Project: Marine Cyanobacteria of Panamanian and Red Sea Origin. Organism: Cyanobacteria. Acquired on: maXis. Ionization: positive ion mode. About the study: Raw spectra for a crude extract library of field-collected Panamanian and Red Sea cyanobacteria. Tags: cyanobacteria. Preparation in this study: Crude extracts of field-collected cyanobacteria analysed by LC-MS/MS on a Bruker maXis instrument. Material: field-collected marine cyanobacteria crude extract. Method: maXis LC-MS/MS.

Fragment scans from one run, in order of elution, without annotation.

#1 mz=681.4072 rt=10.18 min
mass	Height
194.1092	12
331.2013	11
529.3185	10
603.3844	14
678.3824	13
679.3928	10
679.4590	12
679.5283	13
679.5806	12
681.4105	100

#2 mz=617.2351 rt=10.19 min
mass	Height
497.1979	30
498.2038	65
499.2100	57
500.2189	60
501.2252	34
543.2036	100
544.2048	48
545.2178	84
546.2212	41
617.2396	91

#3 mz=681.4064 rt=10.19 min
mass	Height
331.2173	9
508.4794	9
603.3746	12
621.3911	9
665.6287	9
678.3834	10
678.4795	10
679.3665	12
679.5496	11
681.4137	100

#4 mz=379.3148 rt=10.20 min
mass	Height
117.0698	35
286.1928	25
295.1941	35
331.2137	28
337.3061	60
360.3079	27
362.2463	21
377.2336	25
377.3242	30
379.3189	100

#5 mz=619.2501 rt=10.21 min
mass	Height
498.2035	41
499.2118	36
500.2169	59
501.2253	55
543.2057	39
545.2159	67
546.2213	29
551.2638	19
617.2347	72
619.2519	100

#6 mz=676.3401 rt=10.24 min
mass	Height
125.0072	7
286.1363	17
431.2023	8
434.1926	25
457.2894	7
505.3231	8
550.2822	7
672.3844	10
673.5327	10
676.3466	100

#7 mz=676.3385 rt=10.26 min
mass	Height
286.1414	15
287.1396	10
434.1981	33
455.2634	20
457.2734	9
457.3025	8
500.4500	8
548.2645	12
674.4486	10
676.3459	100

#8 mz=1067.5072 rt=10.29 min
mass	Height
533.2551	35
534.2581	13
535.2687	100
536.2742	39
537.2755	6
681.4169	2

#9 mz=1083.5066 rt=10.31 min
mass	Height
533.2531	15
534.2569	7
535.2702	100
535.3703	5
535.7117	3
536.2714	41
537.2794	9
538.2830	4
549.2522	4
557.2468	3

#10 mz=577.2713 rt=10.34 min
mass	Height
133.1016	9
253.0619	9
335.1551	9
476.2212	11
492.2589	10
549.2426	8
574.3552	17
575.3538	8
575.5114	10
577.2775	100

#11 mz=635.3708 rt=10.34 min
mass	Height
486.2162	33
515.2462	33
532.2491	35
549.2451	50
550.2617	29
559.2304	56
565.2480	100
605.2710	33
633.2302	30
633.3503	32

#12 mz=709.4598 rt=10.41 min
mass	Height
184.0741	6
353.2993	7
381.3036	5
403.2452	6
683.5193	5
691.4531	4
705.5135	7
706.5256	14
707.4116	5
709.4658	100

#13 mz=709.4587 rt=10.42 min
mass	Height
216.1458	2
343.2428	3
346.1729	4
353.3167	3
518.2544	3
667.4246	2
705.5120	3
706.5074	5
707.5425	2
709.4655	100

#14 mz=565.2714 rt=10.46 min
mass	Height
158.1149	99
197.1331	95
375.2539	96
420.2289	100
455.2094	66
488.2095	73
493.2657	65
503.2427	73
521.2578	81
533.2544	68

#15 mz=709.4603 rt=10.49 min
mass	Height
353.3038	1
381.3076	1
471.3220	1
667.4169	2
668.4281	1
669.4140	1
705.5062	1
706.5070	1
707.5047	1
709.4636	100

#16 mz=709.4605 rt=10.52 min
mass	Height
127.0410	1
174.0908	1
381.2943	1
667.4156	3
668.4254	1
705.5023	1
706.5875	1
707.4591	1
709.4639	100

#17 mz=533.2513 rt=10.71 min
mass	Height
374.2650	11
446.2520	7
461.2111	7
462.2699	6
504.2163	9
505.2545	13
506.2563	21
507.2652	7
531.3992	8
533.2552	100

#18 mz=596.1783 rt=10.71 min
mass	Height
467.1354	12
494.1512	51
495.1587	12
496.1514	24
534.1373	17
550.1847	15
552.1694	19
567.1306	11
568.1957	12
596.1829	100

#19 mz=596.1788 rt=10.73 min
mass	Height
494.1516	56
495.1551	12
496.1491	22
522.1442	10
550.1774	14
552.1741	8
567.1407	15
568.1895	13
570.1888	17
596.1821	100

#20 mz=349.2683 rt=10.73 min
mass	Height
131.0837	10
150.1174	5
173.1340	9
183.1174	5
215.1757	7
234.1120	5
248.0154	5
331.2520	8
347.1658	6
349.2713	100

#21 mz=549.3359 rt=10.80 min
mass	Height
179.0695	12
196.0925	9
225.0740	9
283.2565	8
377.1962	13
437.2127	9
533.2762	11
546.3736	15
547.3793	14
549.3379	100

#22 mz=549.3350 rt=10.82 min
mass	Height
161.0548	19
179.0679	15
189.0562	10
196.0980	9
207.0646	23
225.0740	28
376.1823	10
546.3737	18
547.3774	23
549.3375	100

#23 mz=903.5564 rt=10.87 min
mass	Height
519.2386	11
547.2383	17
606.2335	12
607.2526	71
608.2609	25
609.2686	19
624.2617	13
625.2689	23
626.2666	17
903.5630	100

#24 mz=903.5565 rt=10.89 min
mass	Height
547.2319	27
548.2404	13
589.2418	18
607.2565	100
608.2597	30
624.2592	16
625.2653	40
626.2642	19
885.5550	14
903.5642	64

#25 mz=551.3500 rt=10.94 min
mass	Height
183.0701	12
203.1257	9
207.0654	11
225.0762	10
261.2292	9
437.2230	9
490.3316	9
519.4818	9
549.3384	100
551.3551	61

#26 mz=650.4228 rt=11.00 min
mass	Height
238.9477	43
422.2493	45
479.2433	94
551.2686	41
561.2539	36
565.2789	50
566.2850	100
567.2802	36
593.2686	98
647.4026	39

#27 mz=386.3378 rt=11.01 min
mass	Height
94.0970	9
103.0522	9
105.0693	37
121.1038	7
132.1007	6
255.1240	6
386.3401	100

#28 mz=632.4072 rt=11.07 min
mass	Height
266.1435	34
293.1702	27
545.2550	63
559.2680	76
573.2600	52
619.2879	71
629.4811	30
630.4017	33
630.4614	40
632.4164	100

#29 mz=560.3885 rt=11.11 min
mass	Height
105.0682	17
151.0735	22
179.0686	26
197.0800	41
239.0871	19
339.1104	19
369.2289	14
392.2098	15
558.3718	22
560.3956	100

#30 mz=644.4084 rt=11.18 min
mass	Height
223.0952	22
234.1455	30
280.1562	21
474.2833	27
534.3030	18
584.3875	22
585.3993	20
586.4141	23
641.4601	36
644.4103	100

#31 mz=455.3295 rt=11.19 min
mass	Height
125.0586	5
153.0539	100
154.0553	19
155.0588	7
171.0227	5
171.0633	30
172.0766	8
283.1914	38
284.1926	8
438.3474	5

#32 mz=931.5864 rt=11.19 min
mass	Height
153.0559	6
477.3182	100
478.3227	21
479.3213	7
565.2274	5
607.2455	5
654.2984	9
655.2972	5
759.5167	5
931.5966	11

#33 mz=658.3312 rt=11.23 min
mass	Height
140.1069	9
279.0890	9
397.2648	10
413.1831	9
414.1974	8
416.1788	13
417.1761	9
656.4461	12
656.6237	8
658.3375	100

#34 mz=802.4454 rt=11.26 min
mass	Height
402.1567	4
417.1750	4
426.2614	8
477.3212	5
526.3119	4
536.3970	5
800.4800	5
800.5400	4
800.5830	8
802.4478	100

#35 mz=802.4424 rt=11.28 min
mass	Height
172.0500	3
266.1830	3
377.2356	3
399.1666	3
406.2805	4
427.2691	3
477.3170	3
526.3096	5
640.3760	3
802.4460	100

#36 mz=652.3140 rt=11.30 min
mass	Height
460.2339	16
549.2773	19
559.2681	100
560.2737	70
561.2805	27
587.2645	40
588.2662	24
633.3118	36
634.3150	21
652.3192	82

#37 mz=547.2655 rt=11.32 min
mass	Height
461.1892	9
475.2145	11
476.2239	15
488.2495	9
516.2505	18
517.2615	10
518.2613	9
544.4905	13
545.2501	10
547.2714	100

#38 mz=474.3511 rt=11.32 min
mass	Height
125.0555	13
153.0535	25
171.0634	16
283.1917	8
305.1700	12
333.1624	6
362.2208	8
365.1949	8
402.6584	6
474.3550	100

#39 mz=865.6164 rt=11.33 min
mass	Height
474.3535	11
475.3612	15
477.3175	42
478.3217	10
479.3352	10
568.3194	11
593.2774	12
862.4922	9
863.5435	11
865.6223	100

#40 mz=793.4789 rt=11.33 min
mass	Height
119.0819	5
184.0740	7
491.2626	16
492.2711	7
543.2936	12
544.2908	10
563.4889	6
780.4627	6
791.4733	8
793.4858	100

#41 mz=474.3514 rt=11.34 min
mass	Height
155.0231	6
171.0648	14
189.0032	6
250.0744	7
305.1322	10
305.1708	6
311.2539	6
356.2409	6
472.3349	8
474.3564	100

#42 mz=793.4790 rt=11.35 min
mass	Height
137.1285	8
184.0729	7
431.2316	6
491.2581	38
492.2690	11
543.2911	25
544.3024	6
790.6785	6
791.5632	9
793.4855	100

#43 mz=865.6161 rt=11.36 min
mass	Height
313.1683	9
474.3564	100
475.3578	29
476.3544	9
477.3166	46
478.3231	13
479.3289	11
592.2615	10
593.2732	13
865.6138	32

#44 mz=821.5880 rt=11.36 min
mass	Height
414.2636	6
429.2377	10
434.4048	8
435.2262	8
591.3632	6
818.5143	8
819.0587	7
819.5241	8
819.5592	13
821.5959	100

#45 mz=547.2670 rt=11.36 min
mass	Height
461.1990	6
473.1972	14
476.2189	15
487.2489	8
488.2496	7
504.2508	12
516.2505	11
519.2766	10
532.2473	6
547.2709	100

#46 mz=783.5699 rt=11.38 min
mass	Height
184.0708	5
301.1399	5
307.2296	7
391.2831	21
392.2820	11
393.2974	100
394.2991	35
395.3066	5
413.2644	67
414.2688	24

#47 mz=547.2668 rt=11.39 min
mass	Height
461.1980	6
473.1952	7
475.2098	8
476.2182	12
487.2444	6
504.2506	8
516.2537	7
517.2565	6
519.2778	5
547.2689	100

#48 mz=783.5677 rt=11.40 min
mass	Height
184.0729	5
301.1398	11
391.2810	74
392.2829	27
393.2974	39
394.2999	15
413.2656	100
414.2693	35
415.2691	7
780.5855	5

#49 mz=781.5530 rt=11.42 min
mass	Height
184.0722	5
301.1405	12
391.2813	85
392.2838	23
393.2923	9
413.2658	100
414.2693	27
415.2734	8
777.5655	6
778.5802	9

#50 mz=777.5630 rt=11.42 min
mass	Height
279.1566	8
301.1385	9
391.2807	86
392.2858	17
393.2916	3
413.2664	100
414.2683	12
775.5261	4
775.6427	3
777.5685	25

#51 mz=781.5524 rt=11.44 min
mass	Height
279.1593	6
301.1393	11
302.1456	4
391.2811	69
392.2845	26
393.2885	6
413.2671	100
414.2696	21
415.2749	6
777.5677	6

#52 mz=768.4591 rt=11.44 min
mass	Height
146.1178	5
184.0722	8
213.1618	6
540.3241	9
765.5379	5
765.6055	7
765.6652	7
766.5220	8
766.6351	6
768.4651	100

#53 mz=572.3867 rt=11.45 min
mass	Height
174.1435	7
202.1241	10
220.1325	13
248.1283	10
288.1167	14
400.2471	18
460.2658	13
512.3626	8
569.4251	11
572.3920	100

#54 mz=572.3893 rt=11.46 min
mass	Height
202.1232	10
248.1257	10
266.1401	6
288.1211	5
317.1676	6
400.2466	10
460.2632	7
512.3660	8
569.4285	6
572.3922	100

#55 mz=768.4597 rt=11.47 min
mass	Height
236.1473	5
388.2402	3
392.2783	3
393.2732	5
517.3074	4
540.3217	4
765.5349	4
765.6337	3
766.5390	4
768.4662	100

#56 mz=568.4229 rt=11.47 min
mass	Height
202.1209	68
248.1257	88
266.1387	67
378.2626	42
400.2458	100
460.2613	71
476.3658	89
548.4371	41
549.4490	48
568.4232	95

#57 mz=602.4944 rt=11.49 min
mass	Height
217.1210	10
272.2564	11
294.2473	10
313.2558	15
330.2681	13
346.2327	11
473.3222	29
566.4714	11
584.4858	30
602.4967	100

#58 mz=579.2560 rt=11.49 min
mass	Height
420.2328	8
492.2104	8
503.2409	33
504.2453	15
507.2744	6
535.2687	20
536.2758	6
576.4062	8
577.3704	6
579.2603	100

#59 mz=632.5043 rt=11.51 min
mass	Height
197.1893	29
233.1918	11
246.1503	12
275.2011	14
310.2425	12
311.2207	79
578.4873	13
596.4875	17
614.5002	16
632.5098	100

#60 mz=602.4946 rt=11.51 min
mass	Height
123.0786	12
272.2560	18
276.2335	11
294.2408	13
312.2582	15
343.2570	12
473.3251	17
566.4766	17
584.4896	19
602.4985	100

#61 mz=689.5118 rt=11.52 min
mass	Height
231.2208	9
340.1354	9
388.2286	12
390.2734	11
535.2591	11
686.4605	9
686.5210	12
687.3893	10
687.4664	17
689.5150	100

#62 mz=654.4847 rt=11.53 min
mass	Height
145.0654	11
246.1487	21
256.1494	13
292.1515	19
538.3831	12
559.2766	16
560.2719	12
619.3026	14
651.3151	28
654.4911	100

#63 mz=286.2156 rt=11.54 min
mass	Height
135.1246	7
229.1995	7
238.2193	6
265.2108	8
278.1916	8
286.2169	100

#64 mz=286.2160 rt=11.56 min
mass	Height
124.0728	6
198.1227	7
208.1151	9
243.1225	6
252.1956	7
265.2142	8
265.7178	6
278.1884	8
286.2177	100

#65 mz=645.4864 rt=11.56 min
mass	Height
186.1491	10
210.0748	7
338.3487	17
346.2360	10
388.2289	12
478.3156	9
642.4893	9
643.4307	14
643.6044	9
645.4910	100

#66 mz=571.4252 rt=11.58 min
mass	Height
320.2402	5
348.2366	17
376.2672	8
444.3303	33
445.3336	14
498.3778	100
499.3799	40
500.3777	8
529.4138	7
571.4297	76

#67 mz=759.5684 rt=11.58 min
mass	Height
95.0855	5
184.0733	5
535.2823	6
535.3156	9
536.2630	6
647.4503	15
648.4543	8
756.5849	5
757.3839	8
759.5714	100

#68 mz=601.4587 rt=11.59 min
mass	Height
151.1109	8
177.1086	7
219.1411	6
508.4708	10
514.7867	7
598.3896	8
598.4355	6
599.4149	34
599.5342	7
601.4667	100

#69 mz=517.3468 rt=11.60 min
mass	Height
153.0509	10
165.0902	3
191.0800	4
387.2946	5
499.4383	4
514.4078	6
515.2650	3
515.3163	8
515.3741	10
517.3513	100

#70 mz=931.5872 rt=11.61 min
mass	Height
565.2382	20
593.2699	17
594.2693	14
607.2569	22
608.2645	15
653.2943	28
654.3022	20
799.5580	18
885.5501	17
931.5930	100

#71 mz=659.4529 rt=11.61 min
mass	Height
223.1445	12
274.1431	14
333.1382	14
430.2687	12
511.3150	15
599.4468	15
657.3700	12
657.4244	21
657.4879	17
659.4611	100

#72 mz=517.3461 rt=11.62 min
mass	Height
49.9933	2
109.1009	3
137.1356	2
146.1156	3
153.0518	16
387.2903	3
392.8024	2
514.4144	6
515.3514	4
517.3505	100

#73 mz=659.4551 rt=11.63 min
mass	Height
223.1408	14
269.1464	31
274.1398	17
417.2717	15
430.2549	15
465.3235	11
656.4830	16
656.5400	12
657.4285	13
659.4579	100

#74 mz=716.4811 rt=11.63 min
mass	Height
308.1733	8
350.1451	8
414.2581	32
415.2722	14
462.2843	26
614.4255	9
713.5078	9
714.3624	10
714.4556	10
716.4865	100

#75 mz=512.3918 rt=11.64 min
mass	Height
109.1032	18
121.0980	24
235.2415	31
387.2945	18
509.2556	38
510.4120	43
510.4637	19
512.3913	100

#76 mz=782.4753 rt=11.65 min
mass	Height
181.0460	2
184.0720	3
392.2752	5
393.2837	2
431.1989	2
540.3309	8
541.3352	2
779.5228	2
780.5192	2
782.4800	100

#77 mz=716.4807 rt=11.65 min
mass	Height
396.2458	11
414.2652	30
415.2674	15
462.2825	11
535.2657	37
536.2735	20
713.3657	66
713.4742	13
714.3719	49
716.4865	100

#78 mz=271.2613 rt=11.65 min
mass	Height
103.0721	11
149.1357	7
163.1475	7
205.1943	10
243.2303	5
244.2395	7
271.2634	100

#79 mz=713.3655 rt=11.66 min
mass	Height
251.1470	6
396.2463	7
414.2624	25
535.2678	32
536.2681	11
537.2797	7
710.5181	6
711.4696	6
711.5474	5
713.3680	100

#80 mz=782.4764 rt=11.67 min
mass	Height
184.0743	1
392.2760	5
413.1955	1
431.2008	1
540.3286	8
541.3316	3
654.3986	2
655.3973	1
780.5358	1
782.4819	100

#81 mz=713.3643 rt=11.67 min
mass	Height
374.2678	2
414.2626	6
496.3903	2
535.2712	25
536.2767	11
537.2830	2
614.4266	2
685.3705	3
697.5505	2
713.3711	100

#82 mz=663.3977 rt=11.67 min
mass	Height
311.1591	12
465.2331	15
503.2372	16
511.3185	11
549.2827	18
593.2733	35
603.3809	25
635.2809	16
660.4619	19
663.4055	100

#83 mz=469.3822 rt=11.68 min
mass	Height
265.1655	5
303.2181	5
451.4338	3
451.4697	5
466.3510	3
467.3359	10
469.3885	100

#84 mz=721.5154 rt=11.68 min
mass	Height
171.1187	7
184.0701	8
266.1769	8
295.1719	8
546.4810	9
565.4312	9
718.4619	8
719.4290	9
719.5059	14
721.5250	100

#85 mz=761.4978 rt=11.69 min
mass	Height
292.2632	66
293.2622	24
320.2578	13
352.2853	9
522.3041	10
647.4477	14
728.4737	100
729.4760	52
759.5751	73
761.5040	13

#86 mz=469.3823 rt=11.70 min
mass	Height
98.0682	4
140.1425	4
467.3357	3
469.3879	100

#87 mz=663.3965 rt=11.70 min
mass	Height
177.0880	17
465.2303	19
511.3121	11
576.2728	8
593.2753	23
594.2794	8
603.3894	27
635.2864	8
660.4771	22
663.4035	100

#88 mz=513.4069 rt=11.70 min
mass	Height
153.0512	3
215.1383	5
397.3212	5
455.3976	4
503.5819	5
510.3725	3
511.2830	4
511.3663	16
511.4339	6
513.4114	100

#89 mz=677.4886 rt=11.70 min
mass	Height
146.1168	7
189.0946	7
195.0955	6
217.0868	5
239.0895	5
261.0746	6
617.3962	11
674.5239	5
675.4861	5
677.4972	100

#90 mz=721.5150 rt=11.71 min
mass	Height
146.1157	6
273.1828	5
406.1867	5
471.2102	6
526.5048	5
663.5014	9
685.4355	5
718.4754	5
719.4769	13
721.5195	100

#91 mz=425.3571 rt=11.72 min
mass	Height
145.0963	3
149.1294	3
156.0836	2
157.1101	3
163.1413	3
193.1602	3
388.3311	3
423.3603	7
425.3616	100

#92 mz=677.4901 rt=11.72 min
mass	Height
168.0996	8
184.0680	6
233.0748	7
239.0966	6
261.0763	9
279.0887	8
567.3105	8
617.3951	9
675.4765	10
677.4931	100

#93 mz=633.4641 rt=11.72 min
mass	Height
140.0623	6
146.1154	9
207.1335	7
292.1829	6
472.3014	6
517.2631	7
577.4570	11
630.4771	6
631.4019	7
633.4667	100

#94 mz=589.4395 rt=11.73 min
mass	Height
103.0598	6
105.0683	8
146.1167	7
238.1402	6
312.1576	11
531.2702	6
587.3989	6
587.4342	17
587.4948	7
589.4449	100

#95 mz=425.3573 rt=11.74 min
mass	Height
93.0582	3
109.0994	3
147.1149	3
157.1041	4
161.0913	2
161.1325	4
175.1112	5
197.1348	3
262.2330	2
425.3594	100

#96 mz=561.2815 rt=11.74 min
mass	Height
475.2086	10
475.2643	11
476.2236	12
504.2516	13
505.2551	10
515.2519	12
516.2461	16
532.2496	44
533.2584	26
561.2866	100

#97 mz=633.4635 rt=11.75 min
mass	Height
153.1346	5
177.0519	5
178.1238	7
338.1983	5
388.2118	5
465.3165	5
630.5147	5
631.4222	10
631.4621	8
633.4708	100

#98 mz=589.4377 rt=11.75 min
mass	Height
109.0986	6
144.0898	6
193.0491	7
269.1867	6
313.2688	6
317.1475	6
463.2973	8
587.3276	12
587.4399	7
589.4435	100

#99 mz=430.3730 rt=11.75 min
mass	Height
109.1022	9
121.1013	9
135.1173	9
157.1046	10
163.1092	9
175.1144	32
253.1873	10
411.3575	15
412.3682	9
430.3757	100

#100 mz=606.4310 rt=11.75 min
mass	Height
258.1500	13
276.1575	18
304.1599	21
322.1643	78
434.2880	27
522.4120	12
535.2562	11
546.4138	12
604.4654	12
606.4358	100

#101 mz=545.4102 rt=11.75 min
mass	Height
105.0744	6
142.0597	7
377.0121	6
410.7079	6
479.6600	6
483.4658	6
525.4555	6
543.3798	7
543.7886	6
545.4150	100

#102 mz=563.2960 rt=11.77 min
mass	Height
435.2509	13
447.2170	9
504.2561	6
505.2587	6
532.2452	8
533.2511	6
535.3051	18
536.2885	6
561.2881	33
563.3022	100

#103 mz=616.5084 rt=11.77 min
mass	Height
102.0599	12
163.1517	13
286.2725	16
312.2566	18
580.5020	13
598.5032	18
599.5042	11
614.4618	11
614.5624	11
616.5142	100

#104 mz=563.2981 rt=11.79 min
mass	Height
435.2540	10
436.2574	4
447.2194	9
461.2336	5
534.2629	4
535.2932	11
536.2739	7
536.3035	5
561.2833	8
563.3025	100

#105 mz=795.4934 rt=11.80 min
mass	Height
127.0390	7
146.1176	8
491.2639	23
492.2603	10
545.3018	11
546.3099	7
792.5482	10
792.6213	8
793.5272	12
795.4991	100

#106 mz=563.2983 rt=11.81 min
mass	Height
435.2512	10
447.2180	10
461.2326	6
507.2714	4
534.2624	4
535.2825	12
535.2923	14
536.2808	4
536.2998	5
563.3019	100

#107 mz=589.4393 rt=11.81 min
mass	Height
156.0760	6
177.0854	9
285.1373	7
383.2027	6
421.2350	6
463.2995	9
479.2703	8
503.2419	19
587.4258	8
589.4426	100

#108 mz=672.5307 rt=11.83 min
mass	Height
184.0715	32
187.1348	26
287.1458	22
294.1359	36
374.2766	24
393.2789	24
529.3707	28
669.5281	24
670.5016	33
672.5351	100

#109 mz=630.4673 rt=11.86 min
mass	Height
121.0984	15
214.1588	16
253.1691	25
282.2119	21
374.2680	100
375.2702	30
400.2438	19
628.4496	32
628.5161	30
630.4716	66

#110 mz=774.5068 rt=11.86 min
mass	Height
277.1028	12
295.1225	23
307.2241	11
334.1648	14
535.2795	13
602.3637	14
714.4880	20
718.4688	11
772.5020	24
774.5104	100

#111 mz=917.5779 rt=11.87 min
mass	Height
415.1738	74
416.1784	52
471.2375	62
527.3022	76
528.3057	33
637.2982	31
693.3623	48
749.4226	100
750.4306	75
917.5823	52

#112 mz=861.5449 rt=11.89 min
mass	Height
163.1125	30
415.1764	100
416.1765	34
471.2390	63
472.2385	29
527.3027	83
528.3050	33
637.3073	42
693.3641	59
749.4267	65

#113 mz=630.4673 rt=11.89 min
mass	Height
127.0364	11
133.0833	11
209.1307	11
243.1765	12
253.1683	35
359.2021	17
374.2700	90
375.2737	19
515.2617	9
630.4707	100

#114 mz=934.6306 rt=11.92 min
mass	Height
415.1738	100
416.1786	32
471.2361	45
527.2998	71
528.3087	32
565.2473	55
749.4290	38
931.5940	77
932.5952	40
934.6391	95

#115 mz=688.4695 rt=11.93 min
mass	Height
205.0847	26
223.0950	35
233.0807	23
251.0900	100
252.0941	21
269.1012	40
325.1676	15
519.2938	16
631.4207	32
686.4538	27

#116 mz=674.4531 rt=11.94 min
mass	Height
293.1657	47
294.1263	49
295.1365	49
421.2510	59
422.2880	72
430.2585	64
671.3674	65
672.4523	60
672.5432	68
674.4600	100

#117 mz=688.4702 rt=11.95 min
mass	Height
187.0757	18
205.0866	31
215.0700	17
233.0800	49
251.0917	100
252.0931	17
269.1017	53
519.2925	21
631.4188	23
688.4770	36

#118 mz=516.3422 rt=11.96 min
mass	Height
153.0706	11
157.1850	9
179.0806	12
191.1038	20
250.1420	47
278.1472	13
296.1535	23
513.4474	12
514.4102	10
516.3477	100
